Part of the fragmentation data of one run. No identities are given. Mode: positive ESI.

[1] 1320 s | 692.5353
strong (>30%): 164.0127 165.0162
medium (5-30%): 674.6396
weak (<5%): 162.0048 165.9964 383.3683 456.2449 673.5892

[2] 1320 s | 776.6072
strong (>30%): 184.0417
medium (5-30%): 185.0148 758.7563
weak (<5%): 186.0379 635.7421 688.6456 740.7023 757.7722

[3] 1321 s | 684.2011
strong (>30%): 221.0840 341.0172 355.0693 359.0276 429.0876
medium (5-30%): 147.0654 149.0446 207.0320 223.0630 225.0426 239.0945 266.9986 281.0504 285.0090 299.0612 400.9840 475.0023
weak (<5%): 209.0111 295.1024 324.9853 415.0359 418.9941 489.0547 665.5889 666.5932

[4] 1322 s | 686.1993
strong (>30%): 221.0839 341.0170 342.0174 343.0148 355.0692 357.0670 359.0275 361.0253 431.0861
medium (5-30%): 147.0653 149.0446 151.0412 207.0319 209.0277 222.0844 223.0797 225.0428 226.0427 227.0388 239.0944 266.9985 268.9955 281.0503 282.0510 283.0475 285.0086 287.0059 299.0606 356.0700 360.0277 400.9835 401.9839 402.9817 429.0872 430.0881 476.9999

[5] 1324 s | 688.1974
strong (>30%): 221.0837 223.0801 341.0165 342.0167 343.0142 344.0146 345.0123 357.0667 361.0249
medium (5-30%): 147.0650 149.0444 149.0619 151.0409 207.0317 209.0278 222.0838 225.0432 227.0385 266.9975 268.9959 281.0497 283.0472 287.0056 355.0684 356.0695 358.0668 359.0588 360.0270 362.0253 363.0221 402.9811 403.9823 404.9792 431.0855 432.0851 433.0837

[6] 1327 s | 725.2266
strong (>30%): 395.2999 706.6431 707.6252
medium (5-30%): 366.3354 367.2749 394.3237 396.3773 426.3917 453.4490 454.4954 500.5023 665.6997 666.6483 688.7823 689.7234
weak (<5%): 311.3046 368.3096 413.4151 425.2649 427.4553 428.4161 544.6317 664.7014 679.6870 696.6010 697.7482

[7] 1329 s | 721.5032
strong (>30%): 380.2299 580.6085 702.6227 703.6080
medium (5-30%): 439.3000 549.3710 566.6314 579.5184 653.3309 663.5949 665.3753 685.7204 704.5497
weak (<5%): 280.2061 294.3566 352.3250 381.1195 405.4482 407.3935 419.3310 424.2770 436.3744 437.3890 445.2298 538.6865 552.6367 565.6355 619.1813 661.5450 662.5229 671.4615 675.6229 677.8984 684.8788 686.6277 712.0122

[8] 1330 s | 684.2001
strong (>30%): 221.0838 341.0167 355.0690 359.0273 429.0872
medium (5-30%): 147.0652 149.0444 207.0318 223.0629 225.0423 239.0943 266.9982 281.0501 285.0086 299.0608 400.9833 475.0018
weak (<5%): 209.0109 295.1023 324.9855 326.9641 342.9937 415.0352 418.9933 489.0545 665.5901

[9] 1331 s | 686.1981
strong (>30%): 149.0443 221.0838 341.0166 342.0169 343.0144 355.0689 357.0670 359.0270 361.0254 431.0856
medium (5-30%): 147.0652 207.0316 209.0269 222.0842 223.0796 225.0426 226.0424 227.0385 239.0935 266.9983 267.9987 268.9951 281.0503 282.0498 283.0474 285.0085 299.0612 356.0693 360.0280 400.9832 401.9815 402.9819 429.0864 430.0884 476.9996
weak (<5%): 287.0076

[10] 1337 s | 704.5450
strong (>30%): 164.0543 563.6085
medium (5-30%): 686.6267
weak (<5%): 162.0871 165.0064 191.1601 491.4183 541.5037 667.7324 668.6849 685.6519 687.6449 688.4223

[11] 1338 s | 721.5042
strong (>30%): 580.5779 702.6867 703.6459
medium (5-30%): 380.3873 405.3816 409.4597 437.3906 439.4796 566.6802 579.6599 581.5224 653.2999 663.6217 665.4045 685.6531 704.7031
weak (<5%): 381.3564 406.4664 423.3969 425.2598 427.5162 451.3116 455.3461 495.4241 513.1012 567.5864 597.5476 605.5242 619.5550 661.6260 662.8450 675.7692 677.6030 684.6033 686.5635 688.8919

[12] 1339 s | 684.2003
strong (>30%): 221.0838 341.0169 355.0691 359.0275 429.0875
medium (5-30%): 147.0653 149.0444 207.0319 225.0424 239.0943 266.9984 281.0504 285.0088 299.0610 400.9835 475.0016 666.6016
weak (<5%): 209.0114 223.0625 261.2213 278.2471 282.2793 283.2830 295.1020 296.2567 324.9876 415.0361 418.9947 489.0528 647.6222 648.5911 665.6096

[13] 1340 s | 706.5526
strong (>30%): 164.0797 165.0603
medium (5-30%): 688.7509
weak (<5%): 687.6887

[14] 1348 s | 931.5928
strong (>30%): 593.2750 652.2869 653.2948 931.5921
medium (5-30%): 594.2794 621.2702 654.3002
weak (<5%): 579.2608 622.2729 857.5549 871.5723

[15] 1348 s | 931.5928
strong (>30%): 653.3369
medium (5-30%): 593.3738 652.5970 654.3063 857.6312 871.6195 899.5612
weak (<5%): 594.3464 621.3556 858.6110 913.8206

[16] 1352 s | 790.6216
strong (>30%): 183.9989 772.7679
medium (5-30%): 185.0005 186.0321 754.8174
weak (<5%): 480.3497 498.3926 506.3855 524.5300 526.5406 528.5146 732.6403 736.7335 773.7774

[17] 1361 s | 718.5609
strong (>30%): 164.0064 577.5845
medium (5-30%): 700.6700
weak (<5%): 164.9716 531.5656 555.4518 682.5806 699.6426 701.7065

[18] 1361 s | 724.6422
strong (>30%): 488.4823
medium (5-30%): 380.3448 486.5385 489.4441 706.6934
weak (<5%): 381.3666 439.5047 454.4127 474.4813 666.7272 705.7603

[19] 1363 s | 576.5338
strong (>30%): 306.2909 324.2977 558.5925
medium (5-30%): 263.2471 270.2749 295.2811 307.2487 313.3054 319.2947 320.2907 338.3332 557.6668 559.5611
weak (<5%): 149.1523 163.1381 236.2132 237.2521 239.2480 245.2674 264.2559 265.3110 271.2674 288.2523 289.2607 301.3113 314.3619 321.3356 322.3680 325.2111 335.2716 339.3038 340.4086 501.5894 502.5391 530.6368 540.5834

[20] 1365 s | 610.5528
strong (>30%): 592.5645
medium (5-30%): 272.2576 282.2784 320.3303 338.3409 574.5544 578.5493
weak (<5%): 95.0849 97.1006 109.1008 121.1006 135.1165 258.2422 262.2518 264.2678 265.2516 266.2832 280.2626 284.2939 298.2725 300.2885 308.3301 334.3456 352.3563 356.3519

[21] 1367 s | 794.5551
strong (>30%): 164.0283 776.6777
medium (5-30%): 378.2602 516.4642 527.4077 528.4543 542.5013 692.6729 758.7690
weak (<5%): 348.3558 365.3500 368.2937 379.3397 437.2825 438.3892 497.4154 498.4149 502.5277 509.4930 510.4990 512.3906 514.6944 515.6913 524.4186 530.5266 594.5948 614.6575 631.5089 653.6915 691.6968 716.4982 734.6592 736.6660 752.6221 762.8286 777.8129

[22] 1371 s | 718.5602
strong (>30%): 577.6243
medium (5-30%): 164.0410 699.6788 700.6677
weak (<5%): 184.0824 460.4243 461.5145 576.7120 658.6681 681.6550 682.6363 683.6004 690.6511 701.6603

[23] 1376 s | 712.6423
strong (>30%): 488.5118
medium (5-30%): 460.4933 474.5218 489.4897
weak (<5%): 442.4297 461.5365 475.4787 502.5138 693.7133 694.7318

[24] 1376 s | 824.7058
strong (>30%): 184.0728
weak (<5%): 95.0845 109.1013 137.9402 139.8521 146.9818 220.1731 242.8012 275.9854 425.0631 526.6104

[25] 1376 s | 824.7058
strong (>30%): 806.7714
medium (5-30%): 184.0206 765.6523 766.7764 788.6950 807.6234
weak (<5%): 397.4470 398.3680 410.2666 413.3440 440.4081 547.3384 567.4516 568.5381 570.5611 578.4020 582.5590 584.6805 586.5572 602.5867 608.2158 644.6656 662.7776 666.7114 740.6625 750.7961 764.6088 770.6901 778.6997 780.6561 789.5687 792.7390 796.7764 797.6276 809.0952

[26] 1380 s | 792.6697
strong (>30%): 500.4826 528.4528
medium (5-30%): 482.4580 510.4765 774.7742
weak (<5%): 184.1236 236.1372 501.4451 511.4730 529.4132

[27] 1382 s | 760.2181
strong (>30%): 147.0652 149.0443 184.0727 221.0836 281.0500 282.0505 283.0473 299.0606 341.0165 343.0141 417.0335
medium (5-30%): 150.0433 151.0410 207.0315 222.0841 223.0794 225.0422 239.0943 266.9982 300.0612 301.0579 326.9637 328.9621 342.0168 344.9749 355.0686 356.0693 357.0663 359.0272 360.0272 361.0247 415.0348 416.0356 429.0874 431.0857 476.9998

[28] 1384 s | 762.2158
strong (>30%): 184.0726 283.0472
medium (5-30%): 147.0650 149.0443 149.0616 151.0410 207.0317 221.0835 222.0839 223.0798 225.0422 281.0499 282.0504 284.0470 299.0604 300.0603 301.0581 328.9611 341.0161 342.0158 343.0141 344.0137 345.0115 355.0680 356.0685 357.0665 358.0674 359.0348 361.0245 416.0350 417.0336 418.0323 419.0303
weak (<5%): 227.0391 285.0439 431.0840

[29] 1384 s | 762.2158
strong (>30%): 184.0151 281.0219 282.0270 283.0134 431.1101 433.0841 505.1351 506.1192 507.1147
medium (5-30%): 266.9718 284.0167 285.0240 299.0106 300.0805 300.9778 341.0948 342.0324 343.0932 344.1034 345.0525 355.1343 356.1588 357.0688 358.1510 359.1247 417.0699 419.1285 429.0740 430.0782 432.0988 503.2947 504.1342 743.6868 744.8857
weak (<5%): 223.1158 418.0856

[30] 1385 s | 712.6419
strong (>30%): 488.4965
medium (5-30%): 489.4535 694.7072
weak (<5%): 442.4119 460.4664 474.5342 502.4700 676.6847 693.7147

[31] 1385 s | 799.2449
strong (>30%): 184.0727
medium (5-30%): 185.0742 441.2289 462.1312 488.3989 577.6259
weak (<5%): 139.1648 186.1614 201.9601 247.8751 272.2598 319.9411 367.1695 574.3864 581.5127 636.6727

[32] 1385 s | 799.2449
strong (>30%): 184.0834 780.8395 781.7217
medium (5-30%): 521.3751 637.6042 675.5719 753.7201 763.7441 767.8484 771.6825 782.5132
weak (<5%): 185.1220 238.2371 453.3620 501.4728 513.7269 517.2982 532.5300 538.2675 571.6165 605.4091 626.6862 657.7089 658.7317 663.5276 673.6935 677.3182 701.6428 723.6593 725.7225 731.7328 740.7288 741.4800 757.8256 762.6254 790.2382

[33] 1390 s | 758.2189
strong (>30%): 149.0445 221.0838 281.0502 299.0608 341.0168 355.0691 415.0354
medium (5-30%): 147.0652 207.0319 225.0425 239.0940 266.9981 285.0088 326.9651 344.9755 359.0274 429.0872
weak (<5%): 167.0547 184.0725 209.0106 223.0634 295.1016 324.9837 400.9835 460.9508 475.0023 503.1040 517.4288 518.4306 519.4355

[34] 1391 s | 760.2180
strong (>30%): 147.0653 149.0445 221.0836 281.0501 282.0505 283.0471 299.0608 341.0166 343.0145 355.0686 417.0341
medium (5-30%): 151.0413 184.0727 207.0316 222.0843 223.0791 225.0421 227.0388 239.0935 266.9987 300.0617 301.0577 326.9636 327.9666 328.9654 342.0174 346.9728 356.0687 357.0665 359.0280 360.0288 361.0257 415.0357 416.0359 429.0847 431.0854

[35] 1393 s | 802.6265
strong (>30%): 183.9801
medium (5-30%): 640.6566 784.7213
weak (<5%): 184.9962 518.3884 524.4219 536.3444 581.6128 622.7188 715.7048 766.8450 785.6570

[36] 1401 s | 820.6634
strong (>30%): 640.6679 658.6286
medium (5-30%): 276.2481 478.4457 642.6173 802.7467
weak (<5%): 259.1957 294.2326 382.3856 420.3863 422.3393 424.3895 628.6919

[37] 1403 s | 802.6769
strong (>30%): 184.0318 640.6602 784.6971
weak (<5%): 184.9056 339.3533 506.7165 508.6773 518.4640 524.5787 529.5250 546.6053 619.6515 622.8762 641.6409 642.4110 647.7438 650.7143 715.3436 718.7828 742.6865 743.8445 744.7565 749.6351 766.7418 770.7776 774.7646 785.7536

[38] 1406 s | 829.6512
strong (>30%): 184.0727
medium (5-30%): 185.0763 411.3605 429.3715 517.2584 534.2618 535.2690 551.2628
weak (<5%): 124.9994 536.2687 550.2569 801.5685 802.5541 811.5468

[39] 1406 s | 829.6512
strong (>30%): 411.3685 429.3507
medium (5-30%): 535.3019 551.3777 811.7150
weak (<5%): 183.9962 185.0509 401.2776 430.2457 517.2689 518.2377 534.3744 536.3217 547.5178 552.3478 565.4236 667.8193 705.4813 771.7465 793.7141 797.7354 801.6566 802.6998 810.7743 812.6083

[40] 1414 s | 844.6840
strong (>30%): 184.0727 523.2689 567.2585
medium (5-30%): 185.0764 186.0771 537.2463 539.2631 549.2485 566.2510 664.6187 827.5451 844.6965
weak (<5%): 121.1022 139.0475 183.0299 199.0122 217.2469 228.8227 280.2665 298.2735 450.4930 468.9937 495.2729 521.2574 538.2573 615.4127 670.7553 744.8000 827.1294

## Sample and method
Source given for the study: soil microbial community
Mass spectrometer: LTQ Orbitrap Velos Pro
Sample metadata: method: LC-MS/MS positive mode, reversed-phase lipidomics; material: arid grassland soil; time: 20 min after wet-up; treatment: rewetting with water to 19% gravimetric water
Dataset: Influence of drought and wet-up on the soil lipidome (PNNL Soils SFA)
